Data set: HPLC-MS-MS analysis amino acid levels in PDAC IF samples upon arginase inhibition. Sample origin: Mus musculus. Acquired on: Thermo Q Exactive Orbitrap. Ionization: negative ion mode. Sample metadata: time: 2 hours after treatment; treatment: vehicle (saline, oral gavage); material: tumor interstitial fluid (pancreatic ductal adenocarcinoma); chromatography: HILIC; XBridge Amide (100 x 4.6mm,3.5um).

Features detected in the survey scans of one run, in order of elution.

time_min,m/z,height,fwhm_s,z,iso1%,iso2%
0.11,209.9492,4.4e4,11,-,-,-
0.21,134.8997,1.9e4,29,-,-,-
0.26,167.8369,4.3e5,55,-,-,-
0.26,171.8317,2.5e5,54,-,-,-
0.26,158.8710,1.1e5,54,-,-,-
0.26,173.8290,5.7e4,44,-,-,-
0.29,160.8684,9.3e4,54,-,-,-
0.36,105.0193,6.4e4,23,-,-,-
0.36,223.7983,2.5e4,31,-,-,-
0.39,125.9000,7.2e5,28,-,-,-
0.39,73.0296,4.8e5,20,-,-,-
0.39,114.9364,4.1e5,38,-,-,-
0.39,116.9345,2.2e5,37,-,-,-
0.39,127.8974,1.5e5,38,-,-,-
0.39,146.9084,3.4e4,38,-,-,-
0.39,221.8005,2.5e4,26,-,-,-
0.39,148.9067,2.1e4,23,-,-,-
0.39,214.8329,1.9e4,29,-,-,-
0.41,134.8895,2.4e4,23,-,-,-
0.41,212.8349,2.3e4,23,-,-,-
0.41,225.7960,1.7e4,21,-,-,-
0.41,149.9449,1.5e4,43,-,-,-
0.44,169.8342,5.9e5,46,-,-,-
0.44,162.8663,3.7e4,35,-,-,-
0.49,140.9727,2.0e4,29,-,-,-
0.51,156.9977,6.8e4,21,-,-,-
0.54,134.8898,2.5e4,26,-,-,-
0.59,158.9392,6.2e5,150,1,2,-
0.59,73.0296,4.6e5,6,-,-,-
0.62,105.0193,6.2e4,34,-,-,-
0.62,141.0119,5.9e4,37,-,-,-
0.62,61.0203,4.4e4,6,-,-,-
0.64,65.0164,2.2e4,12,-,-,-
0.67,83.0254,3.9e5,31,1,3,-
0.67,346.8793,1.9e4,163,-,-,-
0.69,73.0296,4.9e5,12,-,-,-
0.69,254.2207,1.5e4,84,-,-,-
0.74,272.8831,5.3e4,158,-,-,-
0.74,156.9849,4.2e4,34,-,-,-
0.74,134.8896,2.7e4,70,-,-,-
0.74,217.0118,2.0e4,27,-,-,-
0.79,146.9831,1.6e4,172,-,-,-
0.79,220.9710,1.5e4,32,-,-,-
0.82,236.9529,1.2e5,172,-,-,-
0.82,141.0115,6.4e4,29,-,-,-
0.82,293.0286,1.8e4,147,-,-,-
0.82,318.7204,1.6e4,160,-,-,-
0.85,134.8999,1.9e4,32,-,-,-
0.85,130.0917,1.5e4,40,-,-,-
0.87,61.0202,4.0e4,9,-,-,-
0.90,119.0314,2.7e4,55,-,-,-
0.90,131.9570,1.7e4,21,-,-,-
0.90,140.9978,1.6e4,86,-,-,-
1.00,73.0296,4.8e5,14,-,-,-
1.00,83.0254,3.6e5,11,-,-,-
1.00,156.9976,7.3e4,20,-,-,-
1.02,364.8897,3.1e4,155,-,-,-
1.02,134.9001,2.0e4,26,-,-,-
1.02,114.9206,1.7e4,17,-,-,-
1.05,156.9845,4.1e4,23,-,-,-
1.05,119.0307,2.8e4,28,-,-,-
1.15,156.9976,6.5e4,20,-,-,-
1.15,130.0925,1.7e4,41,-,-,-
1.15,118.0228,1.5e4,58,-,-,-
1.18,83.0254,3.7e5,17,-,-,-
1.18,114.9208,2.3e4,12,-,-,-
1.18,199.8051,1.5e4,11,-,-,-
1.25,73.0296,4.8e5,14,-,-,-
1.25,156.9844,4.4e4,49,-,-,-
1.25,178.8434,2.0e4,140,-,-,-
1.25,256.7672,1.7e4,124,-,-,-
1.25,139.8972,1.5e4,48,-,-,-
1.28,141.0114,6.5e4,43,-,-,-
1.28,287.9115,3.6e4,163,-,-,-
1.28,60.0199,2.8e4,6,-,-,-
1.31,105.0193,5.7e4,43,-,-,-
1.38,83.0254,3.7e5,6,-,-,-
1.41,233.9243,1.6e4,158,-,-,-
1.43,286.9120,2.2e5,163,-,-,-
1.43,232.9248,8.2e4,169,-,-,-
1.43,156.9975,7.0e4,32,-,-,-
1.43,169.8777,6.9e4,109,-,-,-
1.43,211.9313,3.9e4,164,-,-,-
1.43,217.0118,2.3e4,32,-,-,-
1.43,198.9756,1.6e4,17,-,-,-
1.46,250.9816,1.9e5,163,-,-,-
1.46,252.9786,7.5e4,164,-,-,-
1.46,328.9592,4.1e4,156,-,-,-
1.46,330.9562,2.2e4,135,-,-,-
1.46,119.0727,1.9e4,104,-,-,-
1.46,214.9496,1.5e4,104,-,-,-
1.48,181.0351,1.5e4,81,-,-,-
1.54,270.8984,1.6e4,152,-,-,-
1.56,73.0296,4.5e5,6,-,-,-
1.59,289.9085,1.6e4,149,-,-,-
1.64,141.0780,2.2e4,84,-,-,-
1.64,134.8998,1.9e4,55,-,-,-
1.64,144.8696,1.8e4,86,-,-,-
1.64,180.8403,1.5e4,63,-,-,-
1.64,130.0916,1.5e4,86,-,-,-
1.66,154.9476,2.0e4,169,-,-,-
1.69,157.0623,2.2e4,28,-,-,-
1.79,141.0667,1.6e4,40,-,-,-
1.79,174.0990,1.5e4,107,-,-,-
1.79,174.9342,1.5e4,34,-,-,-
1.82,73.0296,4.7e5,14,-,-,-
1.82,83.0254,3.7e5,15,-,-,-
1.82,288.9090,1.0e5,161,-,-,-
1.82,220.9710,1.6e4,64,-,-,-
1.84,156.9192,1.6e4,141,-,-,-
1.95,114.9206,2.4e4,6,-,-,-
1.97,83.0254,3.9e5,8,-,-,-
1.97,99.0087,2.1e4,95,-,-,-
1.97,251.9809,1.9e4,160,-,-,-
2.00,73.0296,4.7e5,20,-,-,-
2.00,248.9733,1.3e5,116,-,-,-
2.00,156.9977,7.1e4,23,-,-,-
2.02,65.0164,2.4e4,18,-,-,-
2.02,154.0512,1.5e4,75,-,-,-
2.05,83.0254,3.8e5,11,-,-,-
2.07,147.0299,1.5e4,60,-,-,-
2.10,156.9842,4.3e4,89,-,-,-
2.12,114.0561,4.4e5,32,-,-,-
2.15,119.0171,3.7e5,28,-,-,-
2.15,105.0192,5.4e4,18,-,-,-
2.15,271.0410,1.5e4,111,-,-,-
2.23,169.8776,6.2e4,9,-,-,-
2.25,61.0203,3.9e4,12,-,-,-
2.25,114.9208,1.9e4,14,-,-,-
2.30,270.7783,1.6e4,100,-,-,-
2.33,119.0723,1.9e4,45,-,-,-
2.33,273.8830,1.5e4,49,-,-,-
2.35,83.0254,3.8e5,22,-,-,-
2.35,141.0116,6.6e4,31,-,-,-
2.35,195.9059,5.2e4,169,-,-,-
2.35,140.9717,3.0e4,64,-,-,-
2.35,140.9977,1.8e4,77,-,-,-
2.35,168.8578,1.5e4,118,-,-,-
2.38,114.9206,1.5e4,6,-,-,-
2.41,119.0728,2.0e4,46,-,-,-
2.41,232.9791,1.7e4,61,-,-,-
2.46,105.0192,5.3e4,14,-,-,-
2.48,73.0296,4.8e5,22,-,-,-
2.48,119.0306,2.8e4,111,-,-,-
2.53,242.7903,1.6e4,147,-,-,-
2.56,119.0171,3.7e5,6,-,-,-
2.56,141.0118,5.8e4,38,-,-,-
2.56,319.0081,2.6e4,121,-,-,-
2.56,168.8324,1.6e4,115,-,-,-
2.59,192.9115,2.0e4,170,-,-,-
2.64,73.0296,5.1e5,11,-,-,-
2.66,305.0821,4.1e4,11,-,-,-
2.66,141.9237,1.7e4,167,-,-,-
2.66,166.8607,1.6e4,57,-,-,-
2.69,83.0254,3.9e5,11,-,-,-
2.69,140.9728,2.6e4,19,-,-,-
2.74,158.9120,2.0e5,87,-,-,-
2.74,141.0361,1.9e4,106,-,-,-
2.76,169.8776,7.6e4,32,-,-,-
2.76,61.0202,4.0e4,23,-,-,-
2.76,174.0038,1.6e4,169,-,-,-
2.76,190.9705,1.5e4,147,-,-,-
2.79,268.9013,3.4e4,158,-,-,-
2.82,73.0296,4.6e5,11,-,-,-
2.84,213.0558,3.6e4,12,-,-,-
2.92,114.9208,2.0e4,38,-,-,-
2.92,117.9759,1.6e4,28,-,-,-
2.92,268.7789,1.6e4,120,-,-,-
2.94,194.9059,3.1e5,172,-,-,-
2.97,156.9978,7.3e4,76,-,-,-
2.97,141.0215,6.4e4,100,-,-,-
2.97,105.0193,5.7e4,44,-,-,-
2.97,99.0087,1.8e4,12,-,-,-
2.97,243.0460,1.5e4,26,-,-,-
2.99,241.0305,1.6e5,55,-,-,-
2.99,85.0047,9.0e4,161,-,-,-
2.99,243.0275,5.2e4,57,-,-,-
2.99,277.0071,3.9e4,32,-,-,-
2.99,279.0043,3.1e4,20,-,-,-
2.99,60.0198,3.0e4,18,-,-,-
2.99,65.0165,2.5e4,11,-,-,-
2.99,112.0153,1.6e4,38,-,-,-
2.99,192.9675,1.5e4,15,-,-,-
3.02,498.9305,6.3e4,11,-,-,-
3.02,398.9373,1.8e4,6,-,-,-
3.05,158.9392,7.2e5,32,-,-,-
3.05,144.9649,7.1e4,11,-,-,-
3.05,119.0311,2.7e4,66,-,-,-
3.10,298.9432,7.1e5,11,1,4,4
3.10,459.2942,5.2e5,9,1,28,-
3.10,232.1708,5.6e4,18,-,-,-
3.10,279.1240,3.3e4,8,-,-,-
3.10,283.1096,2.6e4,8,-,-,-
3.10,339.3272,2.5e4,18,-,-,-
3.10,337.3115,2.5e4,15,-,-,-
3.12,361.2024,2.1e5,11,1,21,-
3.12,91.0221,1.8e5,6,-,-,-
3.12,265.1082,1.7e5,12,1,16,-
3.12,137.8919,1.5e5,96,-,-,-
3.12,159.9393,1.2e5,29,-,-,-
3.12,409.2787,9.0e4,9,1,25,-
3.12,169.8776,7.6e4,29,-,-,-
3.12,141.0113,7.5e4,12,-,-,-
3.12,423.2943,6.9e4,9,-,-,-
3.12,141.0125,6.7e4,8,-,-,-
3.12,267.0905,6.1e4,14,-,-,-
3.12,479.3205,6.1e4,8,-,-,-
3.12,465.3393,5.9e4,9,-,-,-
3.12,461.2103,5.5e4,9,-,-,-
3.12,220.1470,5.0e4,8,-,-,-
3.12,403.2318,4.9e4,9,-,-,-
3.12,437.3102,4.6e4,8,-,-,-
3.12,473.3100,3.8e4,8,-,-,-
3.12,341.1802,3.6e4,6,-,-,-
3.12,457.2789,3.2e4,9,-,-,-
3.12,449.3094,3.0e4,6,-,-,-
3.12,121.0140,2.8e4,23,-,-,-
3.12,462.9634,2.8e4,6,-,-,-
3.12,327.1640,2.8e4,8,-,-,-
3.12,295.0855,1.9e4,8,-,-,-
3.15,265.0750,7.5e5,21,-,-,-
3.15,473.2833,5.9e5,16,1,33,8
3.15,316.0178,5.7e5,11,1,10,18
3.15,381.2473,2.8e5,11,1,28,-
3.15,347.1868,1.7e5,9,1,25,-
3.15,160.9354,1.6e5,18,-,-,-
3.15,395.2624,1.4e5,9,1,34,-
3.15,167.0714,1.0e5,15,-,-,-
3.15,365.2372,9.9e4,11,-,-,-
3.15,301.0519,6.7e4,18,-,-,-
3.15,215.0150,5.7e4,18,-,-,-
3.15,421.2787,5.6e4,9,-,-,-
3.15,451.3257,4.5e4,8,-,-,-
3.15,107.9562,4.4e4,11,-,-,-
3.15,435.2941,3.6e4,8,-,-,-
3.15,463.2896,2.8e4,6,-,-,-
3.15,65.0163,2.5e4,27,-,-,-
3.15,303.0488,2.4e4,12,-,-,-
3.17,240.0587,7.3e5,12,1,8,-
3.17,314.0782,6.7e5,10,-,-,-
3.17,241.0567,6.1e5,12,-,-,-
3.17,321.2108,5.4e5,9,1,17,-
3.17,166.0406,4.9e5,10,1,5,-
3.17,315.0752,4.6e5,10,1,13,-
3.17,307.1951,3.6e5,10,1,15,-
3.17,225.0621,3.4e5,12,-,-,-
3.17,149.0097,3.3e5,9,-,-,-
3.17,367.2317,3.2e5,10,1,25,-
3.17,91.0222,2.8e5,7,-,-,-
3.17,297.0473,2.0e5,10,-,-,-
3.17,351.2215,1.6e5,9,-,-,-
3.17,473.4005,1.6e5,9,1,33,-
3.17,225.0253,8.7e4,12,-,-,-
3.17,389.2157,5.7e4,9,-,-,-
3.17,407.2630,5.7e4,11,-,-,-
3.17,409.2633,5.3e4,8,-,-,-
3.17,379.2321,5.0e4,9,-,-,-
3.17,195.9059,4.8e4,12,-,-,-
3.17,217.0118,4.8e4,11,-,-,-
3.17,298.0468,4.2e4,8,-,-,-
3.17,150.0093,3.2e4,8,-,-,-
3.17,419.2634,3.1e4,8,-,-,-
3.17,299.0440,3.0e4,10,-,-,-
3.17,267.0717,2.4e4,12,-,-,-
3.17,163.0249,2.1e4,20,-,-,-
3.17,173.1184,2.0e4,9,-,-,-
3.20,381.2320,3.6e5,19,1,22,-
3.20,489.3951,2.2e5,9,1,31,-
3.20,224.0276,1.5e5,10,-,-,-
3.20,487.3795,6.8e4,9,-,-,-
3.20,354.2194,6.3e4,10,-,-,-
3.20,96.9587,5.4e4,7,-,-,-
3.20,431.2266,4.2e4,6,-,-,-
3.20,227.0589,3.6e4,9,-,-,-
3.20,266.8888,3.6e4,7,-,-,-
3.20,365.2164,3.5e4,6,-,-,-
3.20,226.0611,3.3e4,7,-,-,-
3.20,264.8909,3.1e4,6,-,-,-
3.20,299.1094,2.7e4,6,-,-,-
3.22,279.1637,5.5e5,19,1,13,-
3.22,135.8949,4.8e5,107,-,-,-
3.22,98.9490,4.7e5,9,-,-,-
3.22,194.9059,3.5e5,12,-,-,-
3.22,255.8223,2.5e5,9,-,-,-
3.22,257.8193,2.4e5,10,-,-,-
3.22,148.9526,2.3e5,17,-,-,-
3.22,335.0599,1.9e5,20,-,-,-
3.22,153.8687,1.8e5,21,-,-,-
3.22,300.0686,1.0e5,10,-,-,-
3.22,176.8436,7.5e4,10,-,-,-
3.22,367.2167,6.7e4,7,-,-,-
3.22,375.1637,5.5e4,6,-,-,-
3.22,403.3587,4.6e4,6,-,-,-
3.22,213.8800,4.6e4,7,-,-,-
3.22,66.2885,4.1e4,7,-,-,-
3.22,187.0056,3.5e4,6,-,-,-
3.22,451.2337,3.4e4,7,-,-,-
3.22,161.9358,2.4e4,18,-,-,-
3.22,447.0645,2.4e4,6,-,-,-
3.25,132.9003,2.1e5,95,-,-,-
3.25,259.0994,1.6e5,11,-,-,-
3.25,162.8426,1.4e5,16,-,-,-
3.25,265.1332,1.3e5,9,-,-,-
3.25,100.9460,1.2e5,10,-,-,-
3.25,105.9894,1.1e5,7,-,-,-
3.25,277.0527,9.0e4,10,-,-,-
3.25,259.8162,8.6e4,9,-,-,-
3.25,363.1248,6.4e4,6,-,-,-
3.25,166.8355,6.0e4,9,-,-,-
3.25,138.8901,4.9e4,35,-,-,-
3.25,437.1765,4.5e4,6,-,-,-
3.27,443.2468,3.1e5,9,1,24,-
3.27,261.1862,8.8e4,13,-,-,-
3.27,326.1109,4.0e4,20,-,-,-
3.30,233.1546,3.2e5,21,-,-,-
3.30,197.8080,2.9e5,10,-,-,-
3.30,195.8110,2.2e5,10,-,-,-
3.30,79.9565,1.8e5,6,-,-,-
3.30,199.8052,1.5e5,9,-,-,-
3.30,164.8397,1.3e5,19,-,-,-
3.30,242.1761,9.6e4,4,-,-,-
3.32,457.2266,4.0e5,10,-,-,-
3.32,163.8404,1.9e5,20,-,-,-
3.32,409.1478,1.7e5,6,-,-,-
3.32,165.8374,1.7e5,21,-,-,-
3.34,418.2166,7.1e5,10,-,-,-
3.34,417.2115,6.0e5,20,-,-,-
3.34,416.4233,4.6e5,8,-,-,-
3.34,183.0110,3.2e5,12,-,-,-
3.34,249.1497,3.0e5,14,-,-,-
3.34,96.9590,9.8e4,7,-,-,-
3.34,333.1530,9.6e4,10,-,-,-
3.36,397.2269,7.7e5,11,-,-,-
3.36,79.9566,6.7e5,7,-,-,-
3.36,199.0072,2.8e5,17,-,-,-
3.36,203.0021,2.2e5,12,-,-,-
3.36,204.9812,1.8e5,10,-,-,-
3.36,239.0769,9.4e4,22,-,-,-
3.39,431.3381,7.6e5,15,-,-,-
3.39,367.3600,7.6e5,8,-,-,-
3.39,323.1687,6.9e5,8,1,26,-
3.39,104.5833,6.4e5,12,-,-,-
3.39,461.3482,5.6e5,11,-,-,-
3.39,390.2401,5.1e5,8,-,-,-
3.39,354.2035,4.5e5,14,-,-,-
3.39,441.2512,4.3e5,10,-,-,-
3.39,413.2925,4.2e5,12,-,-,-
3.39,379.2624,4.1e5,18,-,-,-
3.39,416.7000,3.9e5,10,-,-,-
3.39,393.4903,3.9e5,15,-,-,-
3.39,104.4577,3.7e5,10,-,-,-
3.39,447.3336,3.2e5,10,-,-,-
3.39,172.9581,3.2e5,8,-,-,-
3.39,315.1370,3.0e5,12,-,-,-
3.39,413.3737,2.7e5,12,-,-,-
3.39,101.2600,2.6e5,11,-,-,-
3.39,417.9399,2.5e5,14,-,-,-
3.39,393.5656,2.0e5,10,-,-,-
3.39,114.9341,1.6e5,12,-,-,-
3.39,98.8207,1.2e5,11,-,-,-
3.41,309.1533,7.9e5,10,-,-,-
3.41,335.2957,7.7e5,10,1,25,-
3.41,391.2640,6.6e5,17,-,-,-
3.41,60.0155,6.1e5,10,-,-,-
3.41,283.1372,4.4e5,8,-,-,-
3.41,98.3214,4.0e5,17,-,-,-
3.41,420.2973,3.8e5,15,-,-,-
3.41,261.1345,3.5e5,12,-,-,-
3.41,117.9287,3.4e5,18,-,-,-
3.41,361.1885,3.3e5,10,-,-,-
3.41,307.1591,3.3e5,7,-,-,-
3.41,337.3119,3.2e5,10,-,-,-
3.41,295.1375,2.6e5,8,-,-,-
3.41,399.3139,2.2e5,11,-,-,-
3.41,303.2005,2.2e5,14,-,-,-
3.41,407.2948,1.7e5,21,-,-,-
3.41,69.2978,1.3e5,7,-,-,-
3.43,417.0995,7.5e5,15,-,-,-
3.43,413.1977,5.9e5,12,-,-,-
3.43,333.2800,5.7e5,10,-,-,-
3.43,157.1235,3.3e5,22,-,-,-
3.43,373.2957,3.2e5,15,-,-,-
3.43,187.0071,2.8e5,14,-,-,-
3.43,418.2797,2.7e5,10,-,-,-
3.43,275.1684,2.4e5,14,-,-,-
3.43,401.3272,2.3e5,14,-,-,-
3.43,190.9821,2.2e5,18,-,-,-
3.46,375.2751,6.9e5,11,-,-,-
3.46,211.1342,6.6e5,15,-,-,-
3.46,97.3246,2.4e5,14,-,-,-
3.46,289.1841,2.0e5,14,-,-,-
3.46,251.1295,1.8e5,12,-,-,-
3.48,437.3042,5.8e5,12,-,-,-
3.48,361.2606,5.5e5,11,-,-,-
3.48,189.9898,4.1e5,12,-,-,-
3.48,69.0095,3.5e5,233,-,-,-
3.48,386.2377,3.0e5,12,-,-,-
3.48,403.2714,2.9e5,11,-,-,-
3.48,414.2848,2.3e5,5,-,-,-
3.48,156.9124,2.3e5,11,-,-,-
